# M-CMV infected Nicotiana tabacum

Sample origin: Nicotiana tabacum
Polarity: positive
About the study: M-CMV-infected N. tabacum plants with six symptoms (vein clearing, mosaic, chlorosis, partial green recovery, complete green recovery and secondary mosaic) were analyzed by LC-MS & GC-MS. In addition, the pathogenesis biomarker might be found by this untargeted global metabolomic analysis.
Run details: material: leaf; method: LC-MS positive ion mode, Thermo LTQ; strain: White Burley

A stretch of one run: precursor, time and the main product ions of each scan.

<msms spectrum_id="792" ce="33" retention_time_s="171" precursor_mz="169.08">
<Mz>136.81 141.01 150.08 150.97 151.97</Mz>
<h>42 514 534 999 902</h>
</msms>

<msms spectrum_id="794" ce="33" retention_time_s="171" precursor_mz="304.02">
<Mz>199.02 286.30 287.04</Mz>
<h>260 312 999</h>
</msms>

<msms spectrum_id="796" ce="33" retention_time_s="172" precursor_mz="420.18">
<Mz>133.07 144.99 157.07 162.95 187.12 205.00 217.02 223.06 235.06 241.14 252.45 253.08 258.43 259.08 270.80 276.93 288.19 294.25 294.91</Mz>
<h>66 105 52 81 76 148 147 45 67 109 46 127 88 342 226 175 58 73 999</h>
</msms>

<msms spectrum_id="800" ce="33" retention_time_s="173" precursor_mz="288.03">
<Mz>160.83 180.17 217.08 235.07 252.04 252.84 270.89</Mz>
<h>69 76 92 133 82 805 999</h>
</msms>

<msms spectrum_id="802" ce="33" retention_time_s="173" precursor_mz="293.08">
<Mz>83.89 143.98 181.04 185.05 195.36 201.91 208.91 231.06 238.86 243.45 245.91 248.09 249.14 256.23 257.31 259.99 261.12 262.22 263.12 274.24 275.15 276.29</Mz>
<h>88 425 113 106 79 104 166 97 423 129 254 107 425 147 97 158 155 131 97 545 999 154</h>
</msms>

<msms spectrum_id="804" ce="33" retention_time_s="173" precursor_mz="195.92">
<Mz>163.20 163.90 177.09 178.02 181.88</Mz>
<h>185 999 106 54 53</h>
</msms>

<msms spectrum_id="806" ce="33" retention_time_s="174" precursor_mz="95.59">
<Mz>94.89 95.78</Mz>
<h>894 999</h>
</msms>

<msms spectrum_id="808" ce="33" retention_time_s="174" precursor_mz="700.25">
<Mz>204.85 235.03 271.12 291.30 323.18 341.26 358.55 359.15 520.37</Mz>
<h>91 999 61 99 190 988 90 51 149</h>
</msms>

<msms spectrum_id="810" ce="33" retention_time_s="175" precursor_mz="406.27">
<Mz>259.08 260.12 374.22 375.25 388.23</Mz>
<h>999 59 506 104 55</h>
</msms>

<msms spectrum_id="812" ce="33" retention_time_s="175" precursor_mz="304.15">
<Mz>199.15 285.46 286.84</Mz>
<h>173 46 999</h>
</msms>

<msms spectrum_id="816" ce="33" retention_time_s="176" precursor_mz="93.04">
<Mz>60.83 74.83 92.90</Mz>
<h>135 29 999</h>
</msms>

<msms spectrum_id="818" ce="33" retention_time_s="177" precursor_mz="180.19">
<Mz>132.04 133.07 134.08 135.06 147.99 151.02 161.08 162.39 163.18</Mz>
<h>152 559 621 120 50 47 81 292 999</h>
</msms>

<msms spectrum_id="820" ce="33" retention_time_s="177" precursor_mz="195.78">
<Mz>163.17 163.94 177.07 178.02 181.90</Mz>
<h>184 999 110 49 53</h>
</msms>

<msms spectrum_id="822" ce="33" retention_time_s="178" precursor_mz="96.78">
<Mz>55.01 96.83</Mz>
<h>2 999</h>
</msms>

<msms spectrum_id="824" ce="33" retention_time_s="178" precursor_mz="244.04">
<Mz>197.88 198.83 226.92</Mz>
<h>999 48 114</h>
</msms>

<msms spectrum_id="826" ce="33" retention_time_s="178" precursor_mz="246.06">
<Mz>199.16 200.03 201.04 228.92</Mz>
<h>119 999 65 96</h>
</msms>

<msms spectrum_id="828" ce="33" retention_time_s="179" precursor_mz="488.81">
<Mz>197.87 200.03 244.10 245.15 246.04</Mz>
<h>194 145 999 205 752</h>
</msms>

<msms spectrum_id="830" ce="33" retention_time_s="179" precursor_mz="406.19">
<Mz>259.11 374.21 375.19 388.19</Mz>
<h>575 999 196 82</h>
</msms>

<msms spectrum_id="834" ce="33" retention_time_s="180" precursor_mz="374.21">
<Mz>184.99 203.23 211.94 213.06 243.05 244.04 246.03 253.11 287.69 317.36 327.46 328.61 338.74 340.98 341.99 342.95 355.25 356.31 357.20 358.51 359.22 360.79</Mz>
<h>534 73 999 119 62 47 73 52 79 73 67 55 85 279 59 511 97 295 371 280 81 455</h>
</msms>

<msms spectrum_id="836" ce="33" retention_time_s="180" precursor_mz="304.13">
<Mz>199.13 285.33 286.88</Mz>
<h>154 47 999</h>
</msms>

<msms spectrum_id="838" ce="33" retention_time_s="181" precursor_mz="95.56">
<Mz>66.97 68.06 77.04 93.04 95.78</Mz>
<h>2 3 2 1 999</h>
</msms>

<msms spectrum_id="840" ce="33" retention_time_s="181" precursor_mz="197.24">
<Mz>151.03 177.97 179.02 180.06</Mz>
<h>63 545 999 91</h>
</msms>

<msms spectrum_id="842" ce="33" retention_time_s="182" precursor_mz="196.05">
<Mz>150.01 163.94 177.95</Mz>
<h>68 124 999</h>
</msms>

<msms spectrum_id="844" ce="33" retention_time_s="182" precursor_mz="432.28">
<Mz>198.15 216.14 234.18 252.14 269.52 270.15 396.11 414.41 415.37</Mz>
<h>79 125 676 624 191 476 48 115 999</h>
</msms>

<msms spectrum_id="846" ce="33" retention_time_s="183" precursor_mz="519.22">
<Mz>204.13 329.29 357.20 487.36</Mz>
<h>250 67 999 71</h>
</msms>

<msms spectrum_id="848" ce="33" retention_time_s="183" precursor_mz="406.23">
<Mz>151.15 167.07 209.21 227.04 259.28 374.27 375.23 389.18</Mz>
<h>50 41 999 371 45 646 109 46</h>
</msms>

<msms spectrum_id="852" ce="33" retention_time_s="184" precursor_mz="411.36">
<Mz>175.02 185.14 201.02 203.01 230.95 233.43 248.60 249.22 321.04 327.22 328.16 340.02 351.26 353.42 354.47 355.19 356.30 366.29 375.31 378.24 393.27 394.26</Mz>
<h>85 146 325 829 83 65 65 518 120 456 78 76 88 149 259 796 76 54 66 54 999 154</h>
</msms>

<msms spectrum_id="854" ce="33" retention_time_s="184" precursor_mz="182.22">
<Mz>82.94 99.94 100.95 104.87 133.03 133.96 135.01 136.10 149.15 149.95 162.97 163.98 164.93 167.96</Mz>
<h>44 807 56 49 468 999 418 96 167 251 163 131 87 64</h>
</msms>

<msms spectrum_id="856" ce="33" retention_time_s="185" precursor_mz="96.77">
<Mz>95.79 96.89</Mz>
<h>789 999</h>
</msms>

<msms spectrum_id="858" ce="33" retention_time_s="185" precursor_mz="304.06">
<Mz>199.19 286.35 287.04</Mz>
<h>220 265 999</h>
</msms>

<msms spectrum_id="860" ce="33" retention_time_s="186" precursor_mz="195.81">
<Mz>162.92 163.87 177.13 178.10 181.74</Mz>
<h>105 999 92 58 48</h>
</msms>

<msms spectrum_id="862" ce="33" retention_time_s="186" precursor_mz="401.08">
<Mz>173.98 190.05 251.06 351.12 352.00 383.11</Mz>
<h>176 327 49 107 999 43</h>
</msms>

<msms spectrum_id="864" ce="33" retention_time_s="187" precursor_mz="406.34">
<Mz>374.24 375.23</Mz>
<h>999 202</h>
</msms>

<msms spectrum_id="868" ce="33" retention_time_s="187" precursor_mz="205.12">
<Mz>148.96 169.06 170.01 186.06 187.06 187.99</Mz>
<h>102 97 268 506 999 67</h>
</msms>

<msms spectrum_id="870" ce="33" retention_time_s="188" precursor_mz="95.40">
<Mz>66.88</Mz>
<h>999</h>
</msms>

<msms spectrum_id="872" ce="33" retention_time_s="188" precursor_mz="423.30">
<Mz>261.07 262.15</Mz>
<h>999 119</h>
</msms>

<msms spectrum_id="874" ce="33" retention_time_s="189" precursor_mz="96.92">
<Mz>68.96 96.92</Mz>
<h>7 999</h>
</msms>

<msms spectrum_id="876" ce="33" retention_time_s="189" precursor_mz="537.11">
<Mz>301.35 343.12 357.28 375.21 505.25 518.45 519.15</Mz>
<h>41 343 230 542 41 75 999</h>
</msms>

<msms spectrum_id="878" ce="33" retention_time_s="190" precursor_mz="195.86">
<Mz>163.10 163.95 177.15 178.07 181.62</Mz>
<h>150 999 97 43 57</h>
</msms>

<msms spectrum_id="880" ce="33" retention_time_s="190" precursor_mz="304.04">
<Mz>199.11 285.51 286.88</Mz>
<h>190 44 999</h>
</msms>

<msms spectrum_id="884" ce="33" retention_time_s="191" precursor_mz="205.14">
<Mz>149.05 169.13 170.01 185.94 187.03 187.95</Mz>
<h>101 96 274 476 999 86</h>
</msms>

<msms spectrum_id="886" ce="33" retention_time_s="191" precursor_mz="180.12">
<Mz>132.04 133.08 134.03 135.06 146.91 148.00 151.02 161.04 162.24 163.08</Mz>
<h>167 645 601 121 43 62 84 100 163 999</h>
</msms>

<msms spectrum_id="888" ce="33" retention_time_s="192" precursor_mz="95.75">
<Mz>67.08 95.88</Mz>
<h>6 999</h>
</msms>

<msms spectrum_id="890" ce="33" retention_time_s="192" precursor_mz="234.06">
<Mz>217.08</Mz>
<h>999</h>
</msms>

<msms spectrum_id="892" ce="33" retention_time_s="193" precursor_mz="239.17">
<Mz>132.97 136.99 151.05 155.02 163.10 164.24 167.03 178.17 181.13 192.16 193.31 194.23 195.13 197.23 203.04 205.88 209.90 211.25 220.07 221.21 222.24 224.14</Mz>
<h>81 46 53 67 77 53 72 46 56 206 153 66 50 293 91 46 96 48 206 999 87 81</h>
</msms>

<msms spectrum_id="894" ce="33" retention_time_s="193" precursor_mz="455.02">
<Mz>239.09</Mz>
<h>999</h>
</msms>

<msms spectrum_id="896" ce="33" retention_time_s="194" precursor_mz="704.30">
<Mz>524.32 542.33 654.37 686.17</Mz>
<h>393 203 47 999</h>
</msms>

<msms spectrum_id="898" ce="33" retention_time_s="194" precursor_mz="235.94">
<Mz>217.26 218.06 219.11</Mz>
<h>60 999 119</h>
</msms>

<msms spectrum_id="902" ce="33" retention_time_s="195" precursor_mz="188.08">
<Mz>169.95</Mz>
<h>999</h>
</msms>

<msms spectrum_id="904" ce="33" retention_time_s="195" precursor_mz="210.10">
<Mz>134.05 135.04 149.02 150.96 152.49 163.09 164.11 165.09 167.19 174.95 177.12 177.83 180.95 182.12 191.17 192.20 193.03 195.54</Mz>
<h>108 181 57 72 62 124 90 75 78 47 299 999 140 68 409 500 980 86</h>
</msms>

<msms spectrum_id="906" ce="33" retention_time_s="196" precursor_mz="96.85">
<Mz>68.07 69.00 96.84</Mz>
<h>4 7 999</h>
</msms>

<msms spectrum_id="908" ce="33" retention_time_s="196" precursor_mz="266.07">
<Mz>231.12</Mz>
<h>999</h>
</msms>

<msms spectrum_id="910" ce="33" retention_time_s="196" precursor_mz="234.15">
<Mz>217.10</Mz>
<h>999</h>
</msms>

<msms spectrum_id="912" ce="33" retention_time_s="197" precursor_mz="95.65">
<Mz>94.93 95.96</Mz>
<h>881 999</h>
</msms>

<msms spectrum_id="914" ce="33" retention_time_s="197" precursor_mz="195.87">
<Mz>163.13 163.99 177.14 178.09 181.66</Mz>
<h>129 999 106 40 54</h>
</msms>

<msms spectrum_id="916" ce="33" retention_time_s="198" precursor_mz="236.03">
<Mz>159.01 218.86</Mz>
<h>999 106</h>
</msms>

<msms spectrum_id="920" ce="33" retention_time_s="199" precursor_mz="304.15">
<Mz>199.06 286.78</Mz>
<h>165 999</h>
</msms>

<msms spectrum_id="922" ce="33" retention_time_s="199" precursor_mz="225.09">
<Mz>123.16 207.06</Mz>
<h>280 999</h>
</msms>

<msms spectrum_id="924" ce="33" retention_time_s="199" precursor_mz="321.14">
<Mz>182.05 302.09 303.06</Mz>
<h>999 46 246</h>
</msms>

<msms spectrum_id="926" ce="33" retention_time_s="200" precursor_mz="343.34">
<Mz>159.94 204.07 206.14 207.11 208.10 281.18 282.23 325.19 326.24</Mz>
<h>54 294 255 999 88 318 58 260 91</h>
</msms>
